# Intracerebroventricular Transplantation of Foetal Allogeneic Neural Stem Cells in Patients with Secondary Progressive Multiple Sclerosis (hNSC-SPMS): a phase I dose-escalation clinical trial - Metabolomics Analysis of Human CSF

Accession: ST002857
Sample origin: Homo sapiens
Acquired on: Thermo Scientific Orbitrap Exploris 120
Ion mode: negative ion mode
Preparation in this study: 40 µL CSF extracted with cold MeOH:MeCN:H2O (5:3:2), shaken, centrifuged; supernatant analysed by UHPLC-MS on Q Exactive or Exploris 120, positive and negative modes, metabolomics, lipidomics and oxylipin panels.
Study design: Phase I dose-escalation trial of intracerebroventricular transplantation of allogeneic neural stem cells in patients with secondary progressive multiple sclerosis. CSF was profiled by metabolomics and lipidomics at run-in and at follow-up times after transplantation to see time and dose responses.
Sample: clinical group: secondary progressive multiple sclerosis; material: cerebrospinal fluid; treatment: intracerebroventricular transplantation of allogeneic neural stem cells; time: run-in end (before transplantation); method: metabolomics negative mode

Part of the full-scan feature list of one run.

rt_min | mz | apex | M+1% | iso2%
0.58 | 307.9585 | 2.1e6 | 9 | 3
0.58 | 306.9606 | 2.4e6 | 9 | 40
0.58 | 288.9875 | 1.6e6 | 7 | -
0.59 | 194.9275 | 3.3e6 | - | -
0.60 | 134.8947 | 4.2e6 | - | -
0.60 | 138.9707 | 1.6e6 | - | -
0.60 | 96.9601 | 1.6e7 | - | -
0.60 | 173.0092 | 6.9e6 | - | -
0.60 | 303.0834 | 4.1e6 | 11 | -
0.60 | 163.8403 | 2.7e6 | - | -
0.60 | 282.9161 | 1.7e6 | 6 | -
0.61 | 111.0088 | 1.3e7 | 5 | 1
0.62 | 191.0196 | 2.6e8 | 6 | 1
0.63 | 308.0988 | 2.5e6 | 12 | -
0.63 | 274.1045 | 1.7e6 | 12 | -
0.63 | 129.0194 | 1.7e6 | - | -
0.64 | 165.0405 | 1.8e7 | 5 | 2
0.64 | 135.0299 | 1.7e7 | 4 | 2
0.64 | 195.0510 | 3.2e6 | 7 | 2
0.64 | 162.8425 | 1.2e7 | - | -
0.64 | 164.8396 | 9.5e6 | - | -
0.64 | 163.8403 | 4.8e6 | - | -
0.64 | 166.8351 | 3.3e6 | - | -
0.64 | 166.8366 | 1.7e6 | - | -
0.64 | 168.8320 | 1.6e6 | - | -
0.65 | 165.8374 | 5.4e6 | - | -
0.65 | 146.8668 | 4.1e6 | - | -
0.65 | 144.8697 | 3.5e6 | - | -
0.65 | 167.8344 | 1.9e6 | 9 | -
0.65 | 130.8893 | 1.4e7 | - | -
0.65 | 128.8922 | 1.3e7 | 13 | -
0.65 | 132.8864 | 5.8e6 | - | -
0.65 | 175.0248 | 3.4e7 | 7 | 1
0.66 | 326.7597 | 1.2e7 | - | -
0.66 | 502.6326 | 1.1e7 | - | -
0.66 | 504.6297 | 7.9e6 | - | -
0.66 | 444.6739 | 7.5e6 | - | -
0.66 | 500.6356 | 7.1e6 | - | -
0.66 | 442.6769 | 7.1e6 | - | -
0.66 | 324.7626 | 6.4e6 | - | -
